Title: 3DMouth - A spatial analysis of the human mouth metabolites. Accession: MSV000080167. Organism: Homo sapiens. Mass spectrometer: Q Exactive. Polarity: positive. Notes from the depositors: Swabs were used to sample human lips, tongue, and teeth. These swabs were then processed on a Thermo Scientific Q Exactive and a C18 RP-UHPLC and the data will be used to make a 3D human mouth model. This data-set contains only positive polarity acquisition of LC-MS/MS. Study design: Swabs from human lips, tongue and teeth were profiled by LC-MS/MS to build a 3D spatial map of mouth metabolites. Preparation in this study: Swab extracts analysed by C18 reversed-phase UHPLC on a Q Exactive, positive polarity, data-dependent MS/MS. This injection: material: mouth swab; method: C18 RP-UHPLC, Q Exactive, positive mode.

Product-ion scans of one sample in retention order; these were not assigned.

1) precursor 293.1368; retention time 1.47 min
84.961:4 87.045:16 117.838:3 137.946:3 159.054:8 166.025:3 242.815:3 293.137:100

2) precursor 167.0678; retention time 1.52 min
80.946:9 84.960:100 102.971:25 105.964:7 115.971:5 116.966:73 120.981:15 124.077:5 126.091:87 127.076:12 139.982:54 143.999:7 144.961:14 149.025:6 149.071:10 154.970:4 167.068:62

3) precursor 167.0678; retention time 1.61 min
84.960:49 102.971:12 105.963:4 116.966:24 120.981:5 123.092:4 126.091:100 127.075:11 127.094:3 139.982:19 143.997:3 144.961:5 149.071:5 167.068:42

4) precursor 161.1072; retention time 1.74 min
80.946:6 98.956:2 114.971:2 115.970:3 116.966:21 137.987:5 138.986:5 139.982:49 146.084:3 161.107:100

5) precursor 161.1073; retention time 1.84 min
80.946:4 98.956:1 114.971:2 115.970:2 116.966:14 119.061:10 137.987:3 138.986:4 139.982:30 145.040:1 146.084:3 161.107:100

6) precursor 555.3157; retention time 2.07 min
145.074:14 189.066:7 289.122:5 289.152:100 290.155:18

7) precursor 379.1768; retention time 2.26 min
114.129:1 123.093:1 173.083:1 188.079:7 189.102:1 207.057:1 214.059:7 243.301:1 251.081:1 335.141:1 336.147:2 361.171:1 362.122:15 363.138:3 379.179:100

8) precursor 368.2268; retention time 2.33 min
87.045:4 89.061:12 103.041:13 103.077:8 111.045:4 133.088:9 151.088:14 155.072:4 173.083:8 217.107:32 218.112:3 239.089:100 240.096:10 289.040:4

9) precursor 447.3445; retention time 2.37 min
89.061:3 103.077:5 149.024:4 149.073:11 155.072:5 167.119:5 193.098:7 217.109:3 301.059:100 302.067:14 303.065:4 319.070:39 320.077:4

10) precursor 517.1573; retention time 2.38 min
301.059:100 302.062:15 319.069:33 320.073:5

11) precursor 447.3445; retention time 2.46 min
155.072:4 182.190:38 183.194:6 229.041:3 273.069:4 301.059:100 302.069:4 319.070:34

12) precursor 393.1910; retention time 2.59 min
149.023:6 150.027:3 167.037:1 213.110:2 239.088:1 257.110:1 257.136:11 258.139:2 375.180:2 393.191:100

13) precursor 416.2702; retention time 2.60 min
87.045:4 89.061:5 95.016:7 101.061:8 103.076:100 104.079:9 109.033:9 111.045:3 121.033:4 129.056:3 133.087:4 135.047:29 147.047:20 147.101:61 148.105:6 155.070:11 165.060:4 173.081:7 179.073:8 191.073:6 196.206:8 217.110:5 223.103:6 235.100:9 353.199:11 354.207:4 371.209:8

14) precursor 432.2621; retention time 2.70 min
83.050:6 95.016:5 103.076:65 104.079:4 109.032:4 111.044:14 127.075:5 129.055:4 135.047:7 147.047:13 147.101:16 155.070:100 156.074:5 173.081:19 179.073:7 191.073:8 217.107:14 235.099:4 389.180:7

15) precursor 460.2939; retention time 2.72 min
87.045:4 89.060:5 95.016:6 101.060:6 103.076:100 104.080:7 109.033:4 121.033:4 123.092:53 133.088:3 135.047:12 147.047:19 147.101:33 148.107:4 149.071:14 165.060:4 166.100:3 179.076:14 191.073:18 191.131:3 192.079:4 196.209:4 235.103:7 271.155:8 297.135:5 314.161:5 397.224:6 460.294:6

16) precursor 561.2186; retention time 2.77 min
89.060:28 103.076:6 107.070:49 133.086:4 175.050:7 193.061:6 193.097:21 219.076:100 220.079:14 237.087:57 238.090:8 281.113:44 282.116:8

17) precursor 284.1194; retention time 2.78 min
89.060:19 90.064:6 91.065:5 107.071:15 108.074:7 109.076:12 123.093:2 147.055:6 148.061:5 149.073:6 175.050:6 176.054:5 177.055:8 193.097:15 194.103:8 195.066:3 195.103:14 196.105:4 219.076:20 220.080:23 221.060:2 221.082:62 222.084:21 237.087:4 238.090:7 239.092:27 240.095:10 284.118:100

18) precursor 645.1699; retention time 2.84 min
100.991:4 119.002:8 137.012:3 145.017:8 163.028:64 181.038:17 191.022:92 192.026:6 209.033:19 365.065:100 366.068:18 383.075:19

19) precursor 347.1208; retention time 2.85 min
175.045:1 232.069:1 347.121:100

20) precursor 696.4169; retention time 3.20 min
77.007:3 87.045:4 89.060:9 95.016:16 103.076:100 104.080:5 115.077:4 117.091:7 121.033:6 133.087:6 145.070:4 147.047:43 147.101:28 148.050:3 165.060:5 191.076:20 235.099:8

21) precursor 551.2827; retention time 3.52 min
282.127:1 551.283:100

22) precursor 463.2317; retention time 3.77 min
89.060:2 103.076:3 111.046:2 123.092:24 124.097:1 133.088:1 149.071:8 155.070:2 161.071:3 167.081:3 173.081:2 187.086:3 217.061:2 231.080:2 249.087:13 268.083:3 271.155:3 273.096:2 293.118:1 297.135:2 313.117:2 315.141:3 331.128:2 359.124:2 377.132:3 403.149:6 421.160:2 463.230:100

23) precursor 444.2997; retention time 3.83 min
87.044:4 89.060:33 103.076:100 104.079:11 117.091:4 123.092:13 133.086:21 147.101:30 148.105:4 149.071:6 177.112:7 429.269:4

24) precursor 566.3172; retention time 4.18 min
83.050:8 89.060:12 99.044:3 101.060:3 111.044:19 127.075:5 129.055:6 133.086:5 137.060:4 155.070:100 156.074:17 173.081:32 174.084:5 217.107:26 218.110:6 261.133:6 389.180:8 390.184:4 401.180:4 433.206:5 499.215:5 521.258:7 566.316:7

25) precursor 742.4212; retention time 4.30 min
83.050:7 89.060:24 109.065:4 111.044:16 127.075:4 129.055:5 133.086:12 137.060:8 155.070:100 156.074:15 173.081:36 174.084:4 181.086:4 199.096:5 217.107:27 218.110:5 261.133:12 305.159:3 389.180:10 390.183:4 433.207:9 477.233:7 521.259:4 697.363:6 742.421:21

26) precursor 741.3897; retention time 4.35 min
83.050:7 89.060:24 109.065:3 111.044:18 127.075:5 129.055:4 133.086:10 137.060:7 155.070:100 156.073:9 173.081:36 174.084:3 181.086:3 199.096:5 217.107:24 261.133:10 389.180:8 433.206:5 477.233:4

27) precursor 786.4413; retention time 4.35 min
83.050:6 87.045:4 89.060:28 109.065:4 111.044:16 127.075:5 129.055:5 133.086:13 137.060:8 155.070:100 156.073:14 173.081:39 174.084:5 181.085:4 199.096:6 217.107:27 218.110:4 261.133:13 305.159:3 389.180:9 433.206:7 477.233:5 786.447:9

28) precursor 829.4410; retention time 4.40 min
83.050:6 87.044:5 89.060:30 109.065:4 111.044:17 127.075:5 129.055:5 133.086:15 137.059:9 155.070:100 156.073:8 173.081:38 181.086:4 199.096:7 217.107:28 261.133:15 305.159:4 389.180:10 433.206:7 477.232:6

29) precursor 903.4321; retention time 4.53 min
83.050:7 111.044:19 127.075:3 129.055:6 149.071:17 155.070:100 156.073:9 173.081:30 175.050:6 175.087:5 193.097:23 199.096:3 213.102:9 215.117:4 217.107:34 218.110:4 231.112:7 241.097:4 259.107:32 260.111:5 261.133:9 303.133:5 365.170:15 389.180:5 433.206:16 434.209:4 581.269:4 649.305:6

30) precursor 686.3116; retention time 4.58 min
83.050:5 107.071:5 111.044:17 129.055:5 155.070:100 156.073:9 173.081:41 174.084:4 199.097:4 201.066:3 217.107:48 218.110:5 219.076:69 220.079:10 237.087:8 261.133:19 263.102:7 281.113:9 325.139:6 389.180:24 390.183:5 391.148:4 433.206:13 435.175:8 477.231:9 651.274:4 669.285:22 670.289:10

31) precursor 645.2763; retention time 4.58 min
89.060:13 107.070:21 111.044:28 129.055:7 149.071:65 155.070:100 156.073:11 173.081:35 175.050:9 175.086:10 193.097:52 213.102:9 217.107:66 218.110:7 219.076:88 220.080:12 231.112:7 241.097:10 255.133:9 259.107:31 261.133:9 281.113:19 303.133:7 321.144:7 323.113:11 365.170:45 366.173:10 645.275:8

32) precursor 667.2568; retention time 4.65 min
83.050:2 89.060:3 103.076:5 111.044:4 129.055:1 133.086:1 147.101:2 155.070:24 173.081:10 200.237:1 217.107:11 219.076:13 225.042:6 227.023:1 237.087:2 245.103:1 261.133:3 263.102:2 281.114:2 325.138:1 345.152:1 389.180:4 433.206:3 477.231:2 493.215:3 501.185:1 519.205:2 667.258:100

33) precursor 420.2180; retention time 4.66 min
83.050:16 101.060:16 102.063:5 111.044:54 112.048:21 113.049:7 127.075:6 129.055:29 130.058:12 147.065:7 155.070:100 156.074:61 157.075:42 158.078:6 173.081:75 174.084:49 175.086:42 176.089:6 183.102:5 217.107:33 218.110:32 219.112:36 220.115:6 346.158:6 347.159:25 348.162:6 373.185:6 420.219:16

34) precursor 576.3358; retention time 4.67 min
83.086:6 89.060:4 103.076:6 123.092:16 149.071:19 167.081:100 168.085:9 315.145:6 359.134:46 360.138:10 441.213:18 442.216:5 523.291:4

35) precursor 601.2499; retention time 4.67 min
83.050:7 89.061:8 103.076:11 111.044:18 129.055:6 149.071:39 155.070:100 156.076:10 167.081:7 173.081:29 175.053:8 175.089:13 193.097:63 194.101:8 217.107:27 219.076:92 220.080:12 237.087:6 259.107:13 261.133:18 303.133:7 321.144:17 365.170:14 367.140:6 391.148:6 409.197:5 435.175:14 601.250:6

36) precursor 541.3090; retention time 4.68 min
83.086:7 89.060:5 103.077:4 123.092:18 149.071:19 155.070:10 167.081:100 168.085:10 173.081:7 217.107:5 219.080:3 315.145:6 359.135:38 360.137:9 441.213:4

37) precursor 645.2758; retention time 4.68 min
89.060:14 107.071:22 111.044:31 149.071:63 155.070:100 156.073:10 173.081:37 175.050:10 175.086:12 193.097:52 213.102:10 217.107:72 218.110:8 219.076:92 220.079:12 231.112:7 241.097:9 255.134:9 259.107:35 260.110:7 261.133:10 281.113:21 303.133:7 321.144:7 323.113:12 365.170:47 366.173:13 645.276:9

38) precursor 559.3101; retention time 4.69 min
83.086:6 123.092:16 149.071:19 167.081:100 168.085:9 297.134:3 315.144:5 359.134:41 360.137:9 441.212:8

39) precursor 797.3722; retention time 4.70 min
83.050:7 111.044:21 127.075:4 129.055:5 149.071:7 155.070:100 156.074:11 173.081:27 174.087:5 175.050:6 175.087:4 193.097:15 213.102:8 217.107:22 218.110:4 231.113:12 241.097:6 259.107:36 260.111:6 261.133:4 285.123:5 303.134:10 365.171:5 389.179:4 433.206:7 434.210:4 475.207:5 797.370:9

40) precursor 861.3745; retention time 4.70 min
83.050:8 89.060:6 107.071:7 111.044:23 129.055:6 149.071:40 155.070:100 156.074:9 173.081:33 175.050:9 175.087:10 193.097:30 213.102:15 215.118:7 217.107:37 219.076:46 220.079:6 241.097:6 259.107:35 261.133:8 281.113:5 323.114:9 365.170:22 366.174:6 391.147:6 433.206:15 581.269:6 861.372:17

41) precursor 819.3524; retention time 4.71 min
83.051:3 89.061:3 103.077:3 111.046:7 127.076:2 129.056:4 149.072:3 155.070:46 173.083:17 193.100:3 199.098:2 217.107:13 219.079:6 261.138:2 389.186:4 433.214:3 819.351:100

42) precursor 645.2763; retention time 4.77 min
83.050:8 89.060:14 107.070:24 111.044:35 149.071:77 155.070:99 156.074:9 173.081:44 175.050:13 175.086:13 193.097:56 213.102:16 215.118:9 217.107:93 218.110:11 219.076:100 220.079:14 231.112:8 241.097:8 255.133:10 259.107:43 260.110:7 261.133:12 281.113:23 323.113:23 365.170:50 366.173:12 645.275:9

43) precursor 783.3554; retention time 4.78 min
83.050:9 99.046:9 101.060:9 111.044:45 129.055:21 149.071:23 155.070:100 156.074:8 173.081:55 175.053:8 185.081:21 193.097:24 213.102:13 215.119:6 217.107:44 218.111:6 219.076:6 229.107:11 231.112:11 259.108:41 303.134:7 365.170:26 401.180:40 402.183:9 433.208:9 617.281:15 765.343:7 783.352:9

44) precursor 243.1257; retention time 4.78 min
100.076:100 101.079:6 170.036:5 198.221:3 243.125:14

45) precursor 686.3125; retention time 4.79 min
83.050:5 89.060:4 107.070:5 111.044:18 129.054:5 155.070:100 156.073:9 173.081:43 174.084:4 199.096:4 217.107:47 218.110:6 219.076:76 220.079:9 237.087:7 261.133:24 262.136:4 263.102:6 281.113:13 325.139:8 389.180:28 390.183:6 391.147:5 433.206:12 435.175:13 477.232:7 669.286:18 670.289:8

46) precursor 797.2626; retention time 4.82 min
87.045:5 155.070:12 163.027:9 217.107:4 251.080:87 252.083:8 255.053:5 273.064:22 291.075:5 317.090:6 361.116:100 362.120:18 433.206:3 471.153:26 472.157:6 577.215:4

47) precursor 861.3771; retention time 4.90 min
83.050:6 89.060:5 107.070:8 111.044:24 129.055:6 149.071:40 155.070:100 156.073:9 173.081:30 175.050:9 175.086:10 193.097:32 213.102:13 215.118:6 217.107:38 219.076:46 220.079:5 231.112:6 241.097:7 259.107:35 260.111:6 261.133:8 281.113:6 303.133:7 323.113:8 365.170:24 433.206:14 581.270:5

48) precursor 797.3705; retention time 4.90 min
83.050:7 111.044:22 127.075:4 129.055:6 149.071:9 155.070:100 156.073:9 173.081:25 175.050:6 193.097:13 213.102:8 215.118:4 217.107:20 231.112:15 241.097:6 259.107:42 260.111:7 261.133:5 285.123:3 303.133:11 365.170:5 389.180:4 433.206:5 475.206:4 797.370:6

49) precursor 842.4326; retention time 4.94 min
83.050:6 89.060:9 111.044:16 127.075:4 129.055:4 133.086:4 137.060:5 155.070:100 156.073:9 173.081:34 174.084:3 199.096:5 217.107:27 218.110:3 261.133:8 389.180:6 433.206:7 825.410:6 826.414:3

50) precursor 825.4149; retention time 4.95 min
83.050:8 89.060:10 111.044:17 127.075:5 129.055:5 133.086:4 137.060:5 155.070:100 156.073:9 173.081:35 199.096:4 217.107:29 218.110:3 261.133:8 389.180:6 433.206:6

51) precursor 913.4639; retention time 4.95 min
83.050:8 89.060:14 109.065:3 111.044:17 127.075:5 129.055:6 133.086:6 137.060:6 155.070:100 156.073:9 173.081:33 181.086:3 199.096:5 217.107:26 261.133:8 389.180:6 433.206:5
